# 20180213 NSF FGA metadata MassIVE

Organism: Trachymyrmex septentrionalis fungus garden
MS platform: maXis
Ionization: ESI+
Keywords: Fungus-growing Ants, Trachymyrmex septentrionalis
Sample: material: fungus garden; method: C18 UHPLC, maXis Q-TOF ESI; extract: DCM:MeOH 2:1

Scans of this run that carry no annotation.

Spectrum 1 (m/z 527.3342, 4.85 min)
95.0827/125;
105.0740/127;
129.0703/156;
135.1200/144;
137.1218/131;
149.1289/122;
151.0807/195;
151.1188/295;
165.1627/130;
184.0743/366;
189.1279/142;
191.1465/178;
199.1099/125;
213.1640/242;
223.1071/162;
225.1083/139;
227.1363/150;
227.8132/122;
228.0592/148;
229.0311/168;
229.1589/187;
242.1961/173;
247.1706/142;
267.0251/136;
287.2023/156;
309.1266/140;
344.2000/156;
353.0779/131;
355.0596/145;
405.3150/191;
451.2430/164;
469.2554/151;
469.3250/133;
496.3170/133;
525.3215/428;
527.3345/999

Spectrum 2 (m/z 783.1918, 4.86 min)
119.0541/35;
133.1008/41;
147.0442/999;
147.0771/116;
148.0453/112;
149.0655/40;
161.0627/43;
184.0741/184;
193.0674/47;
284.1604/37;
287.0522/34;
293.1354/51;
295.1828/39;
314.1611/49;
324.1960/71;
326.1794/38;
338.1348/38;
339.1305/34;
349.1470/37;
359.0775/34;
369.2703/77;
376.2230/39;
381.2589/45;
383.2126/65;
414.6579/44;
436.0985/41;
437.1161/39;
438.1938/68;
455.7025/49;
501.3015/40;
503.2935/33;
505.8135/35;
509.3016/56;
539.2725/42;
664.3860/36;
721.0674/44

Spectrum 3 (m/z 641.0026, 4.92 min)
109.0523/211;
158.0431/184;
159.1034/197;
215.1524/152;
257.1490/188;
281.1729/143;
288.1276/197;
305.2260/246;
313.1779/143;
348.2539/164;
353.0789/184;
356.2155/146;
362.2372/197;
374.1786/186;
383.2106/157;
395.2060/150;
410.7348/193;
411.2242/143;
436.0858/152;
457.1555/233;
467.1845/148;
486.2469/150;
503.2850/150;
511.3510/166;
512.3164/215;
523.2950/155;
528.1540/143;
538.0101/206;
545.2697/159;
557.2664/161;
581.1083/175;
597.2718/155;
601.2659/146;
602.0225/999;
611.6840/179;
639.2989/168

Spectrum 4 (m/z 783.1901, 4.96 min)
119.0486/43;
120.0494/24;
147.0438/999;
147.0744/40;
148.0486/136;
149.0562/26;
183.1028/25;
184.0725/63;
287.0534/119;
291.2301/21;
292.2675/22;
314.1278/25;
335.2167/24;
337.2183/25;
357.2175/25;
401.1813/24;
424.0997/24;
425.1761/29;
440.2272/21;
474.6555/21;
498.1501/23;
518.2018/21;
522.2407/21;
573.6917/21;
622.0266/45;
637.1738/22;
659.8519/24;
705.2290/22;
727.2083/21;
760.8934/21

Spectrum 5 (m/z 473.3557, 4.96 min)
98.0694/414;
105.0699/650;
109.1048/418;
111.0801/439;
121.1013/999;
133.0993/799;
138.1026/501;
143.0858/628;
145.1030/922;
147.1189/527;
152.1180/429;
159.1122/465;
173.1306/534;
177.0936/418;
183.1217/392;
185.1351/447;
191.1614/414;
199.1490/748;
201.1302/490;
205.1554/781;
211.1484/585;
217.1301/545;
217.1581/385;
225.1651/400;
233.1527/705;
235.1741/621;
247.1718/418;
259.1504/414;
279.2025/403;
293.1795/400;
301.2157/432;
316.2118/407;
345.2133/512;
393.3094/389;
455.3466/418;
456.3616/389

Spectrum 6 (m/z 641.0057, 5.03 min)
131.0860/134;
146.9888/174;
165.1271/159;
166.0849/152;
180.0940/166;
185.1340/189;
193.1223/164;
201.0849/203;
212.0279/146;
226.1087/157;
230.0905/234;
251.1666/148;
266.1132/159;
271.0872/157;
276.1573/127;
337.2125/130;
340.2752/174;
361.0869/167;
361.2892/136;
383.2214/145;
411.1791/129;
457.1479/174;
470.2857/157;
534.3087/132;
539.2791/145;
540.0139/307;
559.3013/169;
567.0219/127;
572.4190/139;
577.1990/199;
579.2418/148;
582.0082/160;
602.0212/999;
603.0240/278;
622.0117/130;
639.2628/326

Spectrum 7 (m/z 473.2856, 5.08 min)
107.0847/439;
109.0255/447;
121.1061/439;
123.1174/685;
130.1066/552;
131.0872/476;
133.1022/556;
137.1354/393;
173.1298/393;
175.1526/389;
187.1401/485;
187.9108/468;
189.1624/631;
191.1149/468;
191.1437/526;
193.0993/510;
197.0970/476;
203.1443/380;
213.1318/526;
213.1604/422;
229.1706/414;
237.1278/535;
245.1631/376;
246.0408/393;
252.1670/414;
257.0791/460;
263.1576/506;
271.1731/539;
306.2476/594;
319.2664/405;
322.2412/468;
392.2631/426;
397.2054/644;
401.2851/560;
427.2870/999;
471.3565/610

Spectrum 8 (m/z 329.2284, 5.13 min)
97.0264/36;
107.0883/57;
123.0777/101;
139.1099/102;
141.0926/79;
149.1245/133;
153.0028/45;
159.0002/34;
185.1360/78;
189.1043/68;
191.1055/52;
199.0580/56;
199.1008/73;
206.1157/104;
210.8538/59;
214.1244/90;
217.0316/66;
224.0854/93;
251.1971/78;
253.1248/56;
263.0855/68;
265.2144/65;
269.1543/52;
280.1686/58;
329.2318/999

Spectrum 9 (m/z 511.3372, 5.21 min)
95.0910/160;
119.0843/100;
123.0409/105;
138.0185/113;
145.0977/93;
147.1151/93;
157.0643/90;
161.0936/114;
173.0943/98;
174.0891/115;
184.0746/224;
201.1268/90;
202.1282/115;
207.1734/125;
224.1579/94;
234.1115/90;
235.0388/110;
235.0878/96;
241.1201/122;
245.1007/94;
246.8604/101;
247.1640/248;
257.1413/138;
277.1920/114;
283.1702/89;
291.1919/114;
304.0629/97;
357.2001/121;
365.2054/90;
408.2329/100;
449.2702/113;
463.3013/106;
492.3699/110;
496.2822/131;
509.3178/452;
511.3377/999

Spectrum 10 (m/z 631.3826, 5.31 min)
99.0463/204;
99.0806/109;
107.0877/157;
117.0681/105;
125.0778/124;
136.1193/168;
151.0747/101;
181.9566/108;
183.1073/118;
193.1289/168;
205.1585/132;
222.0121/142;
237.1254/175;
280.1143/118;
289.0447/121;
321.1075/151;
334.1745/137;
350.1988/114;
355.0323/109;
370.3180/106;
378.9911/122;
394.0396/148;
406.0123/102;
423.3282/295;
433.2950/147;
469.3341/999;
469.3897/101;
470.3333/450;
471.3432/177;
502.9782/99;
511.1392/126;
561.2975/108;
568.2250/139;
568.2524/121;
623.0414/142;
629.3047/112

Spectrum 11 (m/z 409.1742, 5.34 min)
138.0512/62;
174.1357/55;
179.1114/110;
182.0681/65;
183.1131/67;
192.1440/24;
197.0992/53;
199.7664/117;
203.0124/48;
208.0817/40;
211.0789/62;
217.1838/101;
223.0242/71;
236.1388/68;
237.1677/107;
268.1921/60;
273.2093/53;
304.0362/64;
308.0269/71;
311.6861/97;
313.1435/107;
315.1300/56;
327.0528/82;
330.0085/67;
350.2055/47;
363.2327/66;
395.1981/41;
409.1747/999

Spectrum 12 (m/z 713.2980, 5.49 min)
156.9955/147;
183.1178/245;
184.0776/250;
203.1102/160;
211.1485/116;
224.1177/157;
225.1236/141;
229.1631/154;
254.1752/160;
271.1676/361;
272.1739/179;
276.0980/198;
297.1705/135;
349.2003/166;
351.1179/171;
387.1079/201;
391.1395/130;
393.2286/133;
402.2180/125;
405.0648/146;
446.2339/131;
457.3427/131;
480.9124/116;
518.9747/160;
521.2318/112;
533.2415/138;
565.2122/117;
593.2514/464;
594.2613/201;
651.2551/112;
653.2781/581;
654.2687/200;
655.2630/211;
693.3215/123;
711.5842/119;
713.2988/999
